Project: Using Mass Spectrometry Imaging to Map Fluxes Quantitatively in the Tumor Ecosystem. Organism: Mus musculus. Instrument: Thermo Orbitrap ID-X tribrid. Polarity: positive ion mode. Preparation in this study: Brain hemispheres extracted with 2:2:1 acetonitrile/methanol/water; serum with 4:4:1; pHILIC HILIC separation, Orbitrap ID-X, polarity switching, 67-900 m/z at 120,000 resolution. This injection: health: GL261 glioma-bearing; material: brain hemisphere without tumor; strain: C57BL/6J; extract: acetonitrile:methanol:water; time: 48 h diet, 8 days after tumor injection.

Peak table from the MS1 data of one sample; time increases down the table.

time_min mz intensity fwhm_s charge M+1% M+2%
6.72 198.051 1.8e4 13 - - -
6.72 105.068 1.5e4 7 - - -
6.72 184.065 9.1e3 24 - - -
6.72 151.061 5.8e3 40 - - -
6.76 384.115 3.9e4 9 1 19 -
6.76 216.059 2.2e4 9 - - -
6.76 97.028 1.6e4 6 - - -
6.76 158.154 1.3e4 12 - - -
6.76 250.998 8.6e3 11 - - -
6.76 107.053 7.5e3 9 - - -
6.76 203.114 6.8e3 7 - - -
6.76 106.086 5.8e3 32 - - -
6.79 118.060 5.1e4 7 1 15 -
6.79 399.129 3.0e4 9 - - -
6.79 195.003 2.8e4 11 - - -
6.79 231.097 2.7e4 11 - - -
6.79 430.086 2.0e4 8 - - -
6.79 173.021 1.9e4 11 - - -
6.79 347.025 1.6e4 11 - - -
6.79 238.041 1.6e4 9 - - -
6.79 294.040 1.5e4 11 - - -
6.79 249.063 1.4e4 17 - - -
6.79 260.027 1.3e4 13 - - -
6.79 423.075 1.1e4 11 - - -
6.79 103.075 7.7e3 23 - - -
6.79 285.119 7.4e3 11 - - -
6.79 421.111 6.7e3 9 - - -
6.79 425.002 5.8e3 9 - - -
6.79 219.097 5.6e3 9 - - -
6.79 151.096 5.0e3 23 - - -
6.79 150.014 4.2e3 8 - - -
6.79 184.062 3.7e3 9 - - -
6.79 316.022 3.7e3 8 - - -
6.82 130.159 2.7e4 13 - - -
6.82 453.101 2.4e4 8 - - -
6.82 136.062 2.3e4 8 - - -
6.82 540.099 1.4e4 8 - - -
6.82 284.053 1.3e4 19 - - -
6.82 261.058 1.2e4 21 - - -
6.82 205.082 1.1e4 11 - - -
6.82 74.096 8.4e3 23 - - -
6.82 101.035 8.1e3 9 - - -
6.82 188.070 8.1e3 9 - - -
6.82 139.050 4.9e3 27 - - -
6.82 118.123 4.0e3 88 - - -
6.82 302.063 3.9e3 17 - - -
6.85 227.108 4.6e4 8 - - -
6.85 194.085 4.3e4 15 - - -
6.85 83.060 4.1e4 11 - - -
6.85 131.053 3.4e4 13 1 18 -
6.85 148.080 3.4e4 8 - - -
6.85 80.049 2.7e4 82 - - -
6.85 97.028 2.6e4 9 - - -
6.85 112.051 2.3e4 21 - - -
6.85 102.055 2.1e4 17 - - -
6.85 86.096 1.9e4 11 - - -
6.85 101.071 1.8e4 13 - - -
6.85 139.988 1.7e4 9 - - -
6.85 198.087 1.6e4 8 - - -
6.85 427.151 1.5e4 9 - - -
6.85 254.019 1.3e4 9 - - -
6.85 133.074 1.2e4 9 - - -
6.85 132.102 1.0e4 34 - - -
6.85 149.064 1.0e4 8 - - -
6.85 131.118 8.2e3 42 - - -
6.85 151.086 7.7e3 13 - - -
6.85 195.123 7.3e3 25 - - -
6.85 109.076 6.8e3 19 - - -
6.85 175.108 6.1e3 9 - - -
6.85 761.587 5.9e3 11 - - -
6.85 259.113 5.0e3 21 - - -
6.85 115.050 4.8e3 11 - - -
6.85 213.016 4.7e3 8 - - -
6.85 97.076 4.1e3 59 - - -
6.85 332.331 3.9e3 51 - - -
6.85 113.107 3.9e3 19 - - -
6.85 132.066 3.8e3 25 - - -
6.85 270.148 3.8e3 23 - - -
6.85 258.144 3.2e3 21 - - -
6.88 181.108 3.9e4 9 - - -
6.88 209.103 3.0e4 9 - - -
6.88 228.111 2.9e4 9 - - -
6.88 110.070 2.4e4 8 - - -
6.88 138.091 1.9e4 36 - - -
6.88 93.045 1.7e4 11 - - -
6.88 176.962 1.1e4 17 - - -
6.88 438.202 1.0e4 9 - - -
6.88 114.091 9.8e3 15 - - -
6.88 164.082 9.7e3 9 - - -
6.88 734.570 9.4e3 25 1 51 -
6.88 122.071 7.9e3 9 - - -
6.88 72.081 7.6e3 11 - - -
6.88 89.060 7.1e3 13 - - -
6.88 138.066 6.0e3 19 - - -
6.88 241.155 6.0e3 21 - - -
6.88 170.092 5.5e3 17 - - -
6.88 97.991 3.9e3 19 - - -
6.88 198.123 2.9e3 21 - - -
6.91 234.077 2.3e4 23 - - -
6.91 90.091 2.2e4 23 - - -
